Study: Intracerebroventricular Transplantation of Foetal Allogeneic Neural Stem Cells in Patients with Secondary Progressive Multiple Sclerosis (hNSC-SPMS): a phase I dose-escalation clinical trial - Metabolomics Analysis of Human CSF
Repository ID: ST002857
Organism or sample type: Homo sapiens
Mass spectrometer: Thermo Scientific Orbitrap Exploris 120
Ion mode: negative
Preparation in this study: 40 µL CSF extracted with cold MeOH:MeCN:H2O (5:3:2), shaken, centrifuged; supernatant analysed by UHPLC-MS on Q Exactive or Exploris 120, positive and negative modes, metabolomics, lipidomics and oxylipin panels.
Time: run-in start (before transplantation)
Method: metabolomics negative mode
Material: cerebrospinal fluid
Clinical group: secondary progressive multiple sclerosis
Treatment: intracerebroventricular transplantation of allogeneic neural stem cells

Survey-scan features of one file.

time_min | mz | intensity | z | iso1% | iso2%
3.21 | 821.117 | 2.4e5 | - | - | -
3.21 | 425.185 | 1.1e5 | - | - | -
3.21 | 884.112 | 1.0e5 | 1 | 77 | -
3.21 | 641.107 | 9.9e4 | - | - | -
3.21 | 118.970 | 8.9e4 | - | - | -
3.21 | 306.201 | 7.5e4 | - | - | -
3.22 | 874.143 | 7.4e4 | - | - | -
3.22 | 815.139 | 7.0e4 | - | - | -
3.23 | 135.895 | 3.1e5 | - | - | -
3.23 | 80.917 | 4.9e5 | - | - | -
3.23 | 587.339 | 4.9e5 | 1 | 36 | 39
3.23 | 613.541 | 3.5e5 | 1 | 41 | -
3.23 | 677.550 | 2.5e5 | 1 | 53 | 33
3.23 | 639.557 | 1.9e5 | 1 | 50 | -
3.23 | 429.213 | 1.4e5 | - | - | -
3.23 | 653.459 | 1.1e5 | - | - | -
3.23 | 669.298 | 1.0e5 | - | - | -
3.23 | 535.099 | 1.0e5 | - | - | -
3.23 | 793.579 | 9.6e4 | - | - | -
3.23 | 445.239 | 9.1e4 | - | - | -
3.23 | 421.148 | 8.4e4 | - | - | -
3.23 | 611.384 | 7.3e4 | - | - | -
3.24 | 400.307 | 6.8e5 | 1 | 23 | -
3.24 | 304.964 | 1.3e5 | - | - | -
3.24 | 617.482 | 1.1e5 | - | - | -
3.24 | 149.061 | 8.2e4 | - | - | -
3.24 | 696.149 | 7.5e4 | - | - | -
3.24 | 172.958 | 7.1e4 | - | - | -
3.24 | 657.138 | 5.3e5 | 1 | 63 | -
3.24 | 567.088 | 2.4e5 | 1 | 36 | -
3.24 | 441.263 | 1.5e5 | - | - | -
3.24 | 641.572 | 1.5e5 | - | - | -
3.24 | 569.329 | 1.3e5 | - | - | -
3.24 | 725.125 | 1.3e5 | - | - | -
3.24 | 298.156 | 1.1e5 | - | - | -
3.24 | 599.060 | 9.8e4 | - | - | -
3.24 | 768.532 | 9.8e4 | - | - | -
3.24 | 820.563 | 9.2e4 | 1 | 64 | -
3.24 | 876.507 | 9.0e4 | - | - | -
3.25 | 731.067 | 1.4e6 | 1 | 58 | 32
3.25 | 112.986 | 1.4e6 | - | - | -
3.25 | 729.069 | 1.2e6 | 1 | 66 | -
3.25 | 377.004 | 7.2e5 | 1 | 21 | 20
3.25 | 509.065 | 3.7e5 | 1 | 43 | 25
3.25 | 731.121 | 2.9e5 | 1 | 42 | 41
3.25 | 717.105 | 2.8e5 | - | - | -
3.25 | 718.106 | 2.2e5 | - | - | -
3.25 | 539.093 | 2.2e5 | 1 | 40 | -
3.25 | 705.097 | 1.3e5 | - | - | -
3.25 | 597.081 | 1.2e5 | - | - | -
3.25 | 701.165 | 1.1e5 | 1 | 59 | -
3.25 | 746.137 | 1.1e5 | - | - | -
3.25 | 603.086 | 7.4e4 | - | - | -
3.25 | 789.036 | 7.1e5 | 1 | 65 | 53
3.25 | 137.892 | 1.2e5 | - | - | -
3.25 | 794.547 | 1.1e5 | - | - | -
3.26 | 745.192 | 1.0e5 | - | - | -
3.26 | 392.310 | 7.4e4 | - | - | -
3.27 | 417.341 | 1.5e5 | - | - | -
3.27 | 871.144 | 7.1e4 | - | - | -
3.27 | 132.868 | 9.4e5 | - | - | -
3.27 | 103.040 | 7.3e4 | - | - | -
3.27 | 857.093 | 7.3e5 | 1 | 74 | 95
3.27 | 126.965 | 5.8e5 | - | - | -
3.27 | 802.109 | 3.4e5 | - | - | -
3.27 | 640.129 | 3.3e5 | - | - | -
3.27 | 821.116 | 2.8e5 | 1 | 58 | 57
3.27 | 256.846 | 1.0e5 | - | - | -
3.27 | 637.129 | 9.8e4 | - | - | -
3.27 | 885.112 | 9.1e4 | - | - | -
3.28 | 801.108 | 3.9e5 | - | - | -
3.28 | 74.991 | 4.0e5 | - | - | -
3.29 | 92.022 | 8.1e5 | - | - | -
3.29 | 159.942 | 1.4e5 | - | - | -
3.29 | 103.004 | 9.0e4 | - | - | -
3.29 | 751.164 | 1.8e5 | - | - | -
3.29 | 641.125 | 1.8e5 | - | - | -
3.30 | 803.106 | 9.5e5 | 1 | 71 | 71
3.30 | 669.175 | 6.0e5 | 1 | 57 | 29
3.30 | 511.359 | 4.9e5 | - | - | -
3.30 | 150.009 | 4.8e5 | - | - | -
3.30 | 957.152 | 4.5e5 | 1 | 76 | 53
3.30 | 956.152 | 4.4e5 | - | - | -
3.30 | 796.148 | 4.1e5 | - | - | -
3.30 | 652.159 | 2.6e5 | 1 | 63 | -
3.30 | 799.143 | 2.0e5 | - | - | -
3.30 | 285.083 | 1.5e5 | - | - | -
3.30 | 387.097 | 1.1e6 | 1 | 17 | -
3.30 | 136.892 | 8.3e5 | - | - | -
3.30 | 93.001 | 6.1e5 | - | - | -
3.30 | 639.128 | 5.5e5 | - | - | -
3.30 | 151.006 | 4.6e5 | - | - | -
3.30 | 277.051 | 3.0e5 | - | - | -
3.30 | 641.108 | 3.0e5 | 1 | 57 | -
3.30 | 92.928 | 2.7e5 | - | - | -
3.30 | 359.084 | 2.4e5 | - | - | -
3.30 | 226.062 | 2.3e5 | - | - | -
3.30 | 114.949 | 2.1e5 | - | - | -
3.30 | 419.151 | 2.1e5 | - | - | -
3.30 | 127.001 | 2.0e5 | - | - | -
